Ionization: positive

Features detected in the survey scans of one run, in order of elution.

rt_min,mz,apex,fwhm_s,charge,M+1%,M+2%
16.51,394.339,7.3e1,4,-,-,-
16.51,748.572,6.3e1,6,-,-,-
16.51,498.496,5.3e1,8,-,-,-
16.51,313.236,5.2e1,5,-,-,-
16.52,559.466,1.7e2,8,-,-,-
16.52,467.418,1.7e2,11,-,-,-
16.52,602.525,1.7e2,3,-,-,-
16.52,645.532,1.4e2,12,-,-,-
16.52,539.517,1.0e2,4,-,-,-
16.52,699.577,9.5e1,4,-,-,-
16.52,427.384,7.7e1,5,-,-,-
16.52,405.312,6.4e1,10,-,-,-
16.52,217.106,5.8e1,4,-,-,-
16.52,877.679,4.3e1,5,-,-,-
16.52,382.330,3.8e1,4,-,-,-
16.53,367.304,9.8e1,21,-,-,-
16.53,750.550,8.8e1,4,-,-,-
16.53,665.535,8.6e1,5,-,-,-
16.53,758.591,7.7e1,4,-,-,-
16.53,740.631,6.5e1,4,-,-,-
16.53,291.253,4.5e1,4,-,-,-
16.54,505.432,1.8e2,4,-,-,-
16.54,533.465,1.6e2,26,-,-,-
16.54,585.491,1.5e2,7,-,-,-
16.54,495.451,1.4e2,4,-,-,-
16.54,685.546,1.4e2,4,-,-,-
16.54,642.546,1.3e2,13,-,-,-
16.54,597.499,1.3e2,6,-,-,-
16.54,643.525,1.2e2,7,-,-,-
16.54,673.555,1.1e2,11,-,-,-
16.54,450.387,1.1e2,7,-,-,-
16.54,671.565,1.0e2,4,-,-,-
16.54,380.318,9.5e1,18,-,-,-
16.54,474.386,9.0e1,11,-,-,-
16.54,526.522,8.9e1,6,-,-,-
16.54,668.582,8.0e1,6,-,-,-
16.54,431.333,5.3e1,6,-,-,-
16.54,723.486,5.3e1,3,-,-,-
16.54,369.308,5.0e1,6,-,-,-
16.55,587.483,1.7e2,4,-,-,-
16.55,451.387,1.6e2,5,-,-,-
16.55,423.351,1.5e2,7,-,-,-
16.55,631.532,1.4e2,15,-,-,-
16.55,599.494,1.4e2,4,-,-,-
16.55,581.484,1.4e2,8,-,-,-
16.55,625.531,1.3e2,6,-,-,-
16.55,541.441,1.2e2,6,-,-,-
16.55,532.454,1.2e2,5,-,-,-
16.55,662.637,9.8e1,6,-,-,-
16.55,734.583,5.0e1,4,-,-,-
16.55,313.231,4.8e1,12,-,-,-
16.56,606.572,1.7e2,5,-,-,-
16.56,618.560,1.7e2,4,-,-,-
16.56,583.488,1.4e2,8,-,-,-
16.56,714.583,1.2e2,4,-,-,-
16.56,699.589,1.0e2,6,-,-,-
16.56,102.086,9.0e1,7,-,-,-
16.56,446.348,7.4e1,5,-,-,-
16.56,354.286,6.0e1,4,-,-,-
16.56,760.595,5.6e1,8,-,-,-
16.56,472.375,5.3e1,3,-,-,-
16.56,755.629,5.3e1,5,-,-,-
16.57,501.408,1.7e2,14,1,53,-
16.57,705.519,1.5e2,6,1,48,-
16.57,558.475,1.2e2,6,-,-,-
16.57,639.548,1.1e2,7,-,-,-
16.57,713.596,8.1e1,13,-,-,-
16.57,536.493,1.7e2,10,-,-,-
16.57,566.551,1.5e2,7,-,-,-
16.57,715.589,9.9e1,6,-,-,-
16.57,654.553,8.1e1,3,-,-,-
16.57,760.572,4.4e1,3,-,-,-
16.58,524.487,1.7e2,5,-,-,-
16.58,588.522,1.5e2,3,-,-,-
16.58,496.450,1.4e2,5,-,-,-
16.58,602.541,1.4e2,6,-,-,-
16.58,598.505,1.3e2,6,-,-,-
16.58,735.458,1.0e2,4,-,-,-
16.58,662.495,7.1e1,6,-,-,-
16.58,717.572,5.7e1,6,-,-,-
16.58,999.856,4.5e1,4,-,-,-
16.59,543.450,1.7e2,5,-,-,-
16.59,670.560,1.6e2,6,-,-,-
16.59,541.448,1.4e2,13,-,-,-
16.59,640.551,1.2e2,5,-,-,-
16.59,633.565,1.1e2,4,-,-,-
16.59,686.550,1.1e2,4,-,-,-
16.59,462.388,9.4e1,6,-,-,-
16.59,610.510,8.7e1,4,-,-,-
16.59,500.397,6.8e1,7,-,-,-
16.59,389.288,6.4e1,3,-,-,-
16.59,736.472,5.7e1,3,-,-,-
16.60,670.550,1.5e2,4,-,-,-
16.60,495.446,1.3e2,3,-,-,-
16.60,567.467,1.3e2,3,-,-,-
16.60,466.409,1.3e2,13,-,-,-
16.60,756.642,5.4e1,5,-,-,-
16.60,407.337,5.2e1,3,-,-,-
16.61,597.511,1.6e2,7,-,-,-
16.61,602.525,1.4e2,4,-,-,-
16.61,651.568,1.1e2,4,-,-,-
16.61,567.564,9.4e1,6,-,-,-
16.61,687.572,9.3e1,5,-,-,-
16.61,596.608,7.8e1,5,-,-,-
16.61,406.332,3.6e1,4,-,-,-
16.61,964.767,3.4e1,4,-,-,-
16.62,379.302,1.6e2,94,-,-,-
16.62,611.527,1.4e2,12,-,-,-
16.62,558.467,1.2e2,14,-,-,-
16.62,685.575,1.2e2,5,-,-,-
16.62,654.558,1.0e2,6,-,-,-
16.62,582.583,9.2e1,6,-,-,-
16.62,674.633,8.4e1,6,-,-,-
16.62,353.284,4.5e1,7,-,-,-
16.62,587.479,1.6e2,5,-,-,-
16.62,552.530,1.6e2,3,-,-,-
16.62,627.515,1.3e2,9,-,-,-
16.62,685.199,9.3e1,2,-,-,-
16.62,711.602,7.8e1,9,-,-,-
16.62,718.193,6.7e1,3,-,-,-
16.62,146.982,6.0e1,6,-,-,-
16.62,712.200,5.4e1,3,-,-,-
16.62,458.349,4.9e1,5,-,-,-
16.62,739.206,4.7e1,3,-,-,-
16.63,441.371,1.6e2,4,-,-,-
16.63,641.540,1.2e2,9,-,-,-
16.63,546.480,1.1e2,6,-,-,-
16.63,684.195,1.0e2,4,-,-,-
16.63,712.595,8.6e1,6,-,-,-
16.63,726.619,8.1e1,6,-,-,-
16.63,695.560,8.1e1,6,-,-,-
16.63,728.605,7.2e1,5,-,-,-
16.63,711.221,6.2e1,3,-,-,-
16.63,431.333,5.4e1,2,-,-,-
16.63,802.610,4.6e1,5,-,-,-
16.63,834.643,4.3e1,12,-,-,-
16.64,601.508,1.7e2,9,-,-,-
16.64,626.536,1.6e2,17,-,-,-
16.64,540.442,1.0e2,10,-,-,-
16.64,426.385,5.5e1,4,-,-,-
16.64,412.371,4.9e1,6,-,-,-
16.64,444.331,3.5e1,3,-,-,-
16.65,556.457,1.6e2,9,-,-,-
16.65,668.574,9.0e1,3,-,-,-
16.65,742.610,7.7e1,7,-,-,-
16.65,408.359,7.1e1,8,-,-,-
16.65,429.320,6.6e1,5,-,-,-
16.65,706.526,4.2e1,3,-,-,-
16.65,833.641,4.1e1,6,-,-,-
16.66,587.492,1.7e2,6,-,-,-
16.66,537.498,1.6e2,4,-,-,-
16.66,646.581,1.4e2,8,-,-,-
16.66,530.432,1.3e2,13,-,-,-
16.66,685.558,9.9e1,5,-,-,-
16.66,429.308,6.6e1,4,-,-,-
16.66,716.552,6.1e1,7,-,-,-
16.66,484.485,4.5e1,5,-,-,-
16.66,981.826,4.2e1,9,-,-,-
16.67,641.529,1.2e2,7,-,-,-
16.67,464.405,1.1e2,8,-,-,-
16.67,697.579,1.0e2,10,-,-,-
16.67,683.565,9.6e1,8,-,-,-
16.67,696.607,9.2e1,5,-,-,-
16.67,725.596,7.2e1,7,-,-,-
16.67,681.544,7.2e1,6,-,-,-
16.67,688.660,6.9e1,5,-,-,-
16.67,793.588,6.4e1,8,-,-,-
16.67,371.286,5.9e1,2,-,-,-
16.67,694.709,3.6e1,4,-,-,-
16.67,995.837,3.4e1,4,-,-,-
16.68,445.329,1.7e2,7,-,-,-
16.68,594.584,1.4e2,7,-,-,-
16.68,625.514,1.2e2,6,-,-,-
16.68,502.413,1.1e2,21,-,-,-
16.68,514.417,6.9e1,3,-,-,-
16.68,420.347,4.5e1,5,-,-,-
16.68,680.695,4.1e1,4,-,-,-
16.68,967.809,3.2e1,5,-,-,-
16.68,494.442,1.7e2,15,-,-,-
16.68,492.426,1.4e2,14,-,-,-
16.68,419.345,9.6e1,4,-,-,-
16.68,462.394,9.5e1,4,-,-,-
16.68,533.366,7.0e1,16,-,-,-
16.68,369.311,5.9e1,12,-,-,-
16.68,472.378,5.7e1,8,-,-,-
16.68,760.579,5.2e1,5,-,-,-
16.68,349.286,4.7e1,9,-,-,-
16.68,353.288,4.0e1,4,-,-,-
16.69,450.395,1.2e2,14,-,-,-
16.69,544.462,1.1e2,15,-,-,-
16.69,471.364,1.1e2,12,-,-,-
16.69,457.350,9.4e1,13,-,-,-
16.69,728.588,7.5e1,5,-,-,-
16.69,407.336,6.8e1,6,-,-,-
16.69,365.286,5.1e1,8,-,-,-
16.69,291.250,5.0e1,16,-,-,-
16.69,877.675,3.6e1,5,-,-,-
16.70,167.033,1.5e2,5,-,-,-
16.70,588.521,1.4e2,4,-,-,-
16.70,636.627,1.2e2,6,-,-,-
